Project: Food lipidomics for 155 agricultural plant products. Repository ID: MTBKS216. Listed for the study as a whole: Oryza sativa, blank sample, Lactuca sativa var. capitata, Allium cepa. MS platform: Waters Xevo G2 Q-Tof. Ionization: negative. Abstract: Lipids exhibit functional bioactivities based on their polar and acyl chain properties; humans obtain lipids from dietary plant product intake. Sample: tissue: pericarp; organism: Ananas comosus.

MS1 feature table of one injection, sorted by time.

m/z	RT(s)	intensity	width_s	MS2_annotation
716.525	269	1.0e4	6	PE 34:1, C39H76NO8P [M-H]-
825.576	269	6.9e3	5
842.574	269	1.4e3	6
804.578	271	2.0e4	10
928.584	271	5.0e3	5
814.608	272	2.3e4	6	C45H84NO11-
831.597	272	1.1e4	7
768.602	272	9.6e3	6	C44H83NO9 [M-H]-
487.380	272	1.7e3	5
178.844	272	1.5e3	14
882.584	274	8.5e2	7
830.591	275	1.1e4	11	PC 36:2, C44H84NO8P [M+HCOO]-
792.617	275	1.6e3	7
742.541	276	3.5e3	9
821.571	276	9.0e2	11
695.467	277	2.7e3	58
965.638	278	1.4e3	7
813.570	278	9.6e2	5
1003.647	278	8.9e2	4
820.568	278	8.8e2	5
806.591	279	2.5e3	8
833.606	279	2.1e3	13
771.620	280	9.9e2	4
816.620	280	4.3e3	8
367.358	280	1.8e3	4
801.575	281	1.6e4	4
581.525	281	4.3e3	3
791.544	281	2.9e3	5
818.566	281	2.6e3	4
791.550	282	2.9e3	5
158.975	282	1.8e3	13
672.470	282	1.7e3	16
991.662	282	1.5e3	6
583.524	283	8.6e2	3
673.479	283	1.9e3	6
697.484	284	2.8e3	35
819.580	284	2.3e3	2
696.472	284	1.1e3	4
992.659	284	9.4e2	3
818.582	284	3.8e3	5
827.590	285	6.9e3	8
669.458	285	1.5e3	6
844.576	285	1.7e3	5
782.621	285	1.1e3	3
191.019	285	9.6e2	7
828.601	285	7.5e3	6
845.602	285	2.3e3	4
844.583	286	2.2e3	7
180.840	286	1.1e3	9
806.629	286	2.8e3	6
501.396	287	6.5e3	4	C32H53O4-
502.396	287	2.8e3	3
664.419	288	1.0e3	3
820.570	288	8.4e2	4
1328.836	288	4.7e3	3
1374.842	288	1.6e3	5
1364.806	288	1.2e3	4
817.560	288	2.5e3	7
1374.828	288	1.6e3	4
687.426	288	1.2e3	3
829.593	289	1.3e3	4
674.488	289	1.1e3	10
693.450	289	1.0e3	3
831.604	290	1.4e3	2
663.916	290	1.2e3	2
700.500	291	9.3e2	2
697.478	291	2.4e3	8
1017.684	291	8.9e2	2
471.385	291	6.6e3	4
818.582	291	1.0e3	2
696.469	292	1.2e3	13
1017.672	292	1.1e3	2
771.387	293	1.0e3	2
514.428	294	3.8e3	4
776.619	294	6.4e3	5
744.550	294	9.7e2	3
686.527	295	1.2e3	2
778.624	295	1.2e3	4
100.933	295	2.1e3	27
1166.773	295	1.4e3	4
698.489	295	1.0e3	5
700.501	295	1.0e3	6
1212.783	295	9.8e2	3
673.482	296	3.1e3	35
672.461	296	1.3e3	1
501.395	296	9.9e2	4
158.977	296	1.6e3	7
675.498	297	9.3e2	2
685.528	297	3.1e3	7
545.421	298	6.2e3	4
842.625	298	5.0e3	5
832.607	298	3.3e3	4
956.617	298	1.3e3	3
109.040	298	1.1e3	2
796.632	298	1.1e3	3
115.001	299	8.6e2	2
820.641	299	2.2e3	5
860.634	299	1.1e3	5
833.620	299	1.3e3	4
675.490	300	9.3e2	3
